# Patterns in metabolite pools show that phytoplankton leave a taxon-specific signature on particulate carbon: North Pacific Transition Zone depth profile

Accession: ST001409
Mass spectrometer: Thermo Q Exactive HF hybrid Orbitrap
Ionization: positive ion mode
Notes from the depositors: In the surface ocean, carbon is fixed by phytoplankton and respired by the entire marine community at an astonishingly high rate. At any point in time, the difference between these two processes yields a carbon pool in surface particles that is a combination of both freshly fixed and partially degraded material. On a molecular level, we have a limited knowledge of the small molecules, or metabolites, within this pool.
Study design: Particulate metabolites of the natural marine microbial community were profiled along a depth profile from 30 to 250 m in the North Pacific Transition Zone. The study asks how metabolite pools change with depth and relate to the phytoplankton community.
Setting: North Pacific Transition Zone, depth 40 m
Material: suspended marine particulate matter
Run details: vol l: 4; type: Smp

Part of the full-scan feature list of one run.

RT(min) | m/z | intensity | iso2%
9.13 | 145.076 | 4.1e4 | -
9.14 | 162.043 | 4.9e4 | -
9.16 | 222.112 | 2.8e5 | -
9.16 | 334.203 | 2.0e5 | -
9.16 | 284.099 | 1.7e5 | -
9.16 | 289.084 | 1.2e5 | -
9.16 | 329.154 | 8.7e4 | -
9.16 | 385.197 | 6.5e4 | -
9.16 | 184.133 | 5.0e4 | -
9.16 | 204.087 | 4.3e4 | -
9.16 | 166.050 | 4.1e4 | -
9.17 | 196.097 | 3.4e5 | -
9.17 | 163.013 | 2.4e5 | -
9.17 | 204.160 | 1.5e5 | -
9.17 | 154.027 | 1.4e5 | -
9.17 | 219.009 | 1.2e5 | -
9.17 | 281.055 | 9.4e4 | -
9.17 | 263.139 | 7.4e4 | -
9.17 | 182.058 | 6.5e4 | -
9.17 | 109.005 | 5.8e4 | -
9.17 | 368.067 | 5.1e4 | -
9.17 | 257.165 | 5.0e4 | -
9.17 | 245.150 | 4.4e4 | -
9.17 | 473.213 | 4.3e4 | -
9.17 | 269.035 | 3.9e4 | -
9.19 | 202.084 | 3.1e5 | -
9.19 | 186.089 | 2.0e5 | -
9.19 | 411.109 | 8.3e4 | -
9.19 | 258.110 | 7.3e4 | -
9.19 | 157.042 | 6.5e4 | -
9.19 | 207.069 | 6.1e4 | -
9.19 | 165.077 | 3.9e4 | -
9.21 | 138.973 | 6.0e4 | -
9.22 | 161.092 | 3.2e5 | -
9.22 | 333.196 | 6.1e4 | -
9.22 | 367.055 | 4.8e4 | -
9.22 | 115.087 | 4.3e4 | -
9.22 | 154.061 | 4.1e4 | -
9.24 | 469.000 | 5.2e4 | -
9.25 | 427.104 | 1.4e5 | -
9.25 | 219.019 | 6.9e4 | -
9.25 | 374.101 | 6.3e4 | -
9.25 | 498.281 | 5.7e4 | -
9.27 | 134.081 | 2.5e5 | -
9.27 | 80.132 | 1.5e5 | -
9.27 | 126.896 | 9.1e4 | -
9.27 | 113.035 | 7.6e4 | -
9.27 | 258.145 | 6.9e4 | -
9.27 | 63.058 | 5.1e4 | -
9.27 | 163.042 | 4.3e4 | -
9.27 | 221.017 | 4.1e4 | -
9.28 | 213.094 | 2.6e5 | -
9.28 | 288.203 | 1.5e5 | -
9.28 | 154.072 | 1.4e5 | -
9.28 | 547.074 | 1.0e5 | -
9.28 | 322.848 | 9.3e4 | -
9.28 | 194.887 | 6.4e4 | -
9.28 | 92.071 | 5.4e4 | -
9.28 | 125.130 | 5.4e4 | -
9.28 | 245.059 | 4.6e4 | -
9.28 | 329.280 | 4.1e4 | -
9.30 | 442.869 | 9.1e4 | -
9.30 | 300.192 | 6.1e4 | -
9.31 | 192.889 | 6.7e4 | -
9.31 | 326.844 | 6.4e4 | -
9.31 | 284.197 | 4.5e4 | -
9.31 | 218.150 | 4.4e4 | -
9.33 | 324.846 | 1.3e5 | -
9.33 | 444.867 | 8.9e4 | -
9.33 | 221.898 | 7.0e4 | -
9.33 | 192.123 | 5.1e4 | -
9.33 | 284.161 | 4.7e4 | -
9.33 | 199.093 | 4.3e4 | -
9.33 | 312.910 | 3.9e4 | -
9.34 | 100.076 | 2.7e5 | -
9.34 | 156.102 | 1.5e5 | -
9.34 | 428.276 | 1.1e5 | -
9.34 | 105.954 | 1.0e5 | -
9.34 | 335.985 | 9.4e4 | -
9.34 | 145.979 | 8.8e4 | -
9.34 | 132.965 | 7.8e4 | -
9.34 | 124.897 | 7.6e4 | -
9.34 | 354.940 | 6.3e4 | -
9.34 | 188.958 | 5.3e4 | -
9.34 | 190.957 | 5.0e4 | -
9.36 | 130.967 | 1.7e5 | -
9.36 | 165.009 | 1.1e5 | -
9.36 | 186.113 | 9.3e4 | -
9.36 | 161.038 | 8.7e4 | -
9.36 | 219.899 | 7.4e4 | -
9.36 | 147.978 | 4.7e4 | -
9.36 | 234.134 | 4.3e4 | -
9.37 | 180.045 | 1.4e5 | -
9.39 | 111.056 | 3.7e5 | -
9.39 | 337.983 | 1.0e5 | -
9.39 | 291.069 | 5.2e4 | -
9.39 | 200.103 | 5.1e4 | -
9.39 | 414.989 | 4.3e4 | -
9.39 | 162.076 | 4.3e4 | -
9.39 | 64.065 | 4.2e4 | -
